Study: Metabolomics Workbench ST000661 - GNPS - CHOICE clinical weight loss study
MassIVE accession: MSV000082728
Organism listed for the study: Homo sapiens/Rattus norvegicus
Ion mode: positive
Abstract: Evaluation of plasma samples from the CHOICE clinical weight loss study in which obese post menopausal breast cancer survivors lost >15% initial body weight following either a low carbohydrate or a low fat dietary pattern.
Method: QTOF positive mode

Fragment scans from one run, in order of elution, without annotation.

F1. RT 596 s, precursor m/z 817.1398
261.2195, 9
493.4347, 7
517.4162, 16
519.4382, 100
519.4803, 7
521.4603, 4
543.4380, 14
571.5027, 7
573.4941, 7
575.5143, 21
599.5028, 72
601.5142, 19
603.5528, 5
612.5933, 12
799.6809, 6
799.7100, 11
812.6866, 8
814.0776, 6

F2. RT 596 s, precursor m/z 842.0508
262.2544, 100
263.2511, 100
264.2648, 56
265.2749, 78
544.4450, 25
547.4608, 41
556.5458, 25
557.5474, 33
558.5369, 67
559.5723, 42
560.5705, 75
561.5690, 38
584.5567, 38
585.6088, 34
599.4988, 69
601.5203, 43
823.6777, 66
824.6871, 30

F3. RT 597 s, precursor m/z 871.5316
263.2377, 5
571.4715, 3
572.4753, 3
573.4871, 100
574.4904, 71
575.5012, 3
576.5046, 3
599.5024, 60
600.5063, 54
836.7184, 3
853.7260, 13
854.7292, 33

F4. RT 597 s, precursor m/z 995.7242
195.0363, 52
311.2558, 5
361.2755, 6
573.4860, 79
574.4876, 100
575.4937, 5
599.4998, 58
600.5048, 82
647.4984, 8
648.5060, 26
649.5077, 7
650.5201, 15
673.5047, 6
674.5226, 9
849.7040, 5
907.7295, 22
977.8029, 15
977.8439, 10

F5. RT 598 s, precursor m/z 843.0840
313.2538, 19
495.4406, 100
521.4559, 23
523.4753, 23
541.4327, 14
545.4556, 98
547.4726, 73
569.4557, 37
571.4804, 11
575.5051, 46
597.4843, 40
597.5146, 10
599.5060, 76
600.5057, 25
601.5220, 29
603.5341, 11
625.5219, 29
825.7040, 51

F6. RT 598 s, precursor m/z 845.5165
545.4562, 12
546.4570, 12
547.4706, 97
548.4747, 100
549.4842, 13
550.4871, 13
571.4708, 11
572.4738, 13
573.4858, 9
574.4898, 10
575.5022, 9
576.5037, 13
599.5018, 54
600.5054, 71
601.5175, 6
602.5215, 7
827.7111, 15
828.7149, 41

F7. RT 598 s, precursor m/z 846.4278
545.4557, 6
546.4580, 12
547.4680, 54
548.4730, 100
549.4789, 28
550.4883, 12
571.4652, 5
572.4724, 13
573.4793, 7
574.4822, 9
575.5005, 6
576.5040, 13
599.5010, 26
600.5051, 64
601.5081, 19
602.5214, 7
828.7130, 37
829.7177, 17

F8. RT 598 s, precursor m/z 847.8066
547.4659, 26
548.4736, 64
549.4772, 100
550.4817, 80
551.4916, 11
552.4964, 10
573.4771, 14
574.4825, 18
575.4941, 11
576.5029, 17
577.5091, 10
578.5147, 10
600.5036, 27
601.5082, 58
602.5120, 60
603.5261, 7
604.5273, 8
830.7203, 67

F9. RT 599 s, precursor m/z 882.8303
262.2530, 9
263.2363, 8
287.2373, 7
299.2594, 6
337.2732, 9
561.4859, 100
571.4664, 11
573.4828, 35
575.4958, 25
584.5744, 6
585.4874, 27
597.4826, 22
599.4995, 36
601.5126, 15
623.5018, 26
853.7186, 8
864.8126, 32
865.7287, 24

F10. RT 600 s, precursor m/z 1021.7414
175.1490, 4
195.0365, 55
203.1794, 6
245.2319, 5
263.2378, 5
269.2250, 7
287.2354, 5
319.2602, 4
337.2725, 23
573.4858, 18
599.5023, 100
601.5144, 4
619.5203, 4
623.5020, 59
903.7471, 10
933.7410, 15
1003.8289, 8
1021.7433, 35

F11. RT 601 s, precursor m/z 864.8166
262.2523, 26
264.2683, 2
364.3556, 2
549.4857, 1
562.4922, 1
577.5196, 17
583.4648, 1
584.4701, 3
584.5768, 20
586.6055, 1
591.5015, 1
600.5073, 2
605.5531, 13
622.4884, 1
847.7440, 1
853.7288, 1
862.0660, 1
864.8141, 100

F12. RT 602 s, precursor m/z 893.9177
262.2524, 20
263.2560, 21
264.2663, 20
576.5075, 25
577.5078, 20
577.5370, 22
578.5188, 49
592.5056, 22
594.5166, 16
597.4858, 17
602.5146, 28
611.4703, 28
612.6024, 21
613.4855, 37
615.4906, 17
620.5306, 48
875.7196, 100
876.7681, 76

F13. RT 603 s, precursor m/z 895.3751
337.2729, 9
521.4458, 7
547.4763, 12
549.4883, 38
575.4968, 8
575.5172, 6
577.5148, 24
579.5416, 11
597.4844, 45
599.5030, 93
600.5278, 7
601.5176, 20
617.5306, 10
650.5276, 8
861.7581, 6
878.7456, 5
879.7468, 100
891.9447, 5

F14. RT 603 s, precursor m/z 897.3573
263.2372, 4
337.2737, 3
597.4880, 16
599.5028, 100
600.5084, 7
601.5175, 19
861.7328, 3
879.7430, 27
880.7465, 3

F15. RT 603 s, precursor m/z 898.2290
263.2368, 3
597.4869, 8
598.4909, 16
599.5024, 56
600.5056, 100
601.5181, 10
602.5211, 20
862.7349, 5
880.7460, 41

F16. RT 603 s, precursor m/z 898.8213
263.2364, 4
338.2775, 3
597.4869, 5
598.4910, 18
599.4997, 53
600.5056, 97
601.5093, 100
602.5210, 24
603.5245, 24
863.7376, 8
880.7451, 5
881.7489, 75
895.9193, 6

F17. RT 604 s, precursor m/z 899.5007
263.2360, 3
598.4916, 11
599.4974, 35
600.5053, 71
601.5098, 100
602.5157, 51
603.5238, 17
604.5282, 6
863.7413, 4
864.7430, 3
881.7499, 31
882.7555, 35

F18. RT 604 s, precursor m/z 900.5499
263.2345, 3
264.2403, 3
339.2828, 3
549.4831, 4
598.4895, 5
599.4963, 18
600.5040, 49
601.5097, 73
602.5143, 100
603.5176, 53
604.5287, 12
605.5305, 7
627.5200, 4
864.7607, 3
865.7451, 4
882.7509, 30
883.7540, 52

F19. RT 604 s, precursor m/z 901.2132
245.2264, 7
264.2350, 6
337.2803, 4
339.2849, 4
526.4809, 7
550.4807, 4
575.4980, 10
598.4969, 9
599.4992, 17
600.5058, 50
601.5091, 77
602.5139, 100
603.5184, 88
604.5275, 34
605.5364, 15
621.4893, 4
654.5498, 5
883.7635, 94

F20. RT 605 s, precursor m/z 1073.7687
116.9690, 9
195.0363, 100
1073.7837, 59

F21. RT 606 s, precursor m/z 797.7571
495.4356, 33
496.4407, 40
497.4470, 41
498.4456, 24
522.4573, 33
523.4636, 100
524.4661, 95
525.4764, 25
526.4839, 20
550.4924, 23
551.4944, 45
552.5026, 41
578.5233, 35
579.5228, 46
580.5309, 65
607.5538, 26
608.5604, 22
656.5646, 13

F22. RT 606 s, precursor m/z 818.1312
263.2337, 4
264.2728, 28
265.2704, 44
265.2975, 4
266.2719, 18
466.4463, 6
519.4390, 50
520.4351, 74
523.4698, 34
547.4754, 32
561.5726, 32
577.5207, 20
600.5034, 100
800.6884, 46

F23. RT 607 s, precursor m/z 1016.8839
574.4858, 7
597.4826, 8
601.5208, 29
613.4688, 6
613.4879, 14
677.4319, 6
685.6136, 8
687.6218, 24
689.6289, 16
701.6050, 6
841.7460, 9
852.7066, 7
858.7728, 14
963.8434, 7
965.8920, 14
981.8456, 41
998.6830, 22
999.6821, 100

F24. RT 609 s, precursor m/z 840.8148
262.2536, 23
264.2684, 3
364.3586, 1
392.3863, 1
558.5634, 1
584.5739, 13
612.6051, 9
840.8158, 100

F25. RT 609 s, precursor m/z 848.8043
263.2361, 5
264.2402, 4
547.4705, 30
548.4753, 67
549.4818, 100
550.4907, 98
551.4938, 98
573.4869, 20
574.4902, 53
575.4959, 83
576.5052, 52
577.5096, 61
601.5176, 23
602.5217, 63
603.5259, 87
813.7228, 4
831.7324, 31
846.0745, 5

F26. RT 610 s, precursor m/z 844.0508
262.2480, 12
263.2546, 18
264.2506, 35
265.2801, 18
299.2556, 19
527.4724, 37
545.4954, 25
546.4691, 25
547.4858, 17
549.4788, 17
561.4866, 30
563.5082, 58
573.5129, 9
575.4959, 13
587.5991, 4
601.5226, 100
825.7050, 23
826.7090, 21

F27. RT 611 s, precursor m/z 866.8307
262.2535, 19
264.2693, 5
392.3889, 1
584.5753, 7
586.5952, 4
610.5890, 2
612.6033, 10
851.7229, 1
864.0560, 1
864.1125, 1
866.8300, 100

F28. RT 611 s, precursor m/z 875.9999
263.2369, 3
264.2404, 4
574.4898, 6
575.4982, 23
576.5057, 64
577.5096, 100
578.5123, 80
579.5241, 4
599.5008, 7
600.5059, 32
601.5096, 64
602.5126, 61
603.5236, 9
604.5276, 8
840.7405, 5
858.7513, 57
873.0038, 3

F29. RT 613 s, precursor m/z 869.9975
225.2222, 4
533.4374, 4
535.4684, 14
537.4848, 78
537.5364, 4
547.4735, 11
548.4502, 6
549.4856, 8
561.4835, 100
572.4900, 6
573.4878, 3
575.5013, 76
587.4728, 7
589.4844, 10
589.5099, 15
599.4982, 6
601.5223, 8
613.4948, 14

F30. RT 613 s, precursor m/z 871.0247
261.2247, 3
313.2760, 4
523.4683, 19
549.4893, 11
551.5023, 10
571.4716, 6
573.4867, 100
575.5033, 29
597.4882, 24
599.4981, 52
601.5143, 9
625.5167, 9
835.7247, 7
853.7264, 34
855.7476, 4
